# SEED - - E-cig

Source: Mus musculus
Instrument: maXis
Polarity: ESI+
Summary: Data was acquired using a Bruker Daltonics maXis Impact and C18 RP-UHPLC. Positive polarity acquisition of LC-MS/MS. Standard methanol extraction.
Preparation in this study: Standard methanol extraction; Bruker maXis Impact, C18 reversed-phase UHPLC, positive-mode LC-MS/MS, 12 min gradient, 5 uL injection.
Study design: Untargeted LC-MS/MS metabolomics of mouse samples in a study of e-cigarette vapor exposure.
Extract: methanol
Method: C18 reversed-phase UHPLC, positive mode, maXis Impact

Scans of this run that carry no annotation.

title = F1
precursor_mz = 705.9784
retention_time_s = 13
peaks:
90.977(13)
96.925(6)
158.965(48)
174.938(7)
216.925(21)
218.922(7)
226.952(100)
242.926(6)
254.900(46)
312.858(8)
322.888(75)
362.925(8)
386.813(8)
390.877(24)
396.828(7)
408.796(8)
426.804(12)
436.835(11)
454.799(16)
458.861(16)
470.794(10)
476.783(25)
478.781(8)
494.788(9)
544.768(20)
550.739(9)
554.734(6)
644.009(7)
//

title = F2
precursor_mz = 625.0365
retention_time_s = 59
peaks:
393.972(2)
455.987(2)
475.994(3)
477.990(5)
540.006(12)
558.016(4)
622.029(100)
623.032(17)
//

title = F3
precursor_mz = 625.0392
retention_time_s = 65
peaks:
393.971(2)
455.987(2)
475.994(3)
477.990(5)
540.006(12)
558.017(4)
622.029(100)
623.033(17)
//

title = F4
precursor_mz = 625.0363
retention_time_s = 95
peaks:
393.971(3)
455.988(2)
475.994(3)
477.989(4)
540.006(13)
558.017(4)
622.029(100)
623.032(19)
//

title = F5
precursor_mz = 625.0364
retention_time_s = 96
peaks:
393.970(3)
413.978(2)
455.988(2)
475.993(3)
477.990(5)
540.006(12)
558.016(4)
622.029(100)
623.032(19)
//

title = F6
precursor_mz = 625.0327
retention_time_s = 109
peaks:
393.972(2)
455.989(2)
475.995(3)
477.991(4)
540.006(11)
558.017(4)
622.029(100)
623.032(18)
//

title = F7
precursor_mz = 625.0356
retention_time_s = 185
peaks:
393.971(2)
455.990(2)
475.994(2)
477.990(5)
540.007(11)
558.017(4)
622.029(100)
623.032(18)
//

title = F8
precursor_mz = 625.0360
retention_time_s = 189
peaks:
393.971(2)
415.973(2)
475.993(3)
477.989(4)
540.007(12)
558.017(4)
622.029(100)
623.032(19)
//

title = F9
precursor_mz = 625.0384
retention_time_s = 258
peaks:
393.972(2)
455.987(2)
475.993(2)
477.990(4)
540.007(11)
558.019(4)
622.029(100)
623.032(19)
//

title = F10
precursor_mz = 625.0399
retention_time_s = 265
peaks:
393.970(2)
455.988(2)
475.994(2)
477.990(4)
540.007(11)
558.016(4)
622.029(100)
623.032(18)
//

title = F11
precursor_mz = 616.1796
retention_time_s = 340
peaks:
393.966(7)
455.987(6)
475.994(13)
477.991(14)
540.007(25)
557.160(30)
558.015(11)
558.166(12)
614.170(9)
616.176(100)
//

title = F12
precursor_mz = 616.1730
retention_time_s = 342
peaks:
351.957(8)
455.983(7)
457.985(4)
476.007(7)
477.989(9)
498.148(5)
540.008(23)
557.163(39)
558.019(9)
558.171(9)
614.163(5)
616.174(100)
//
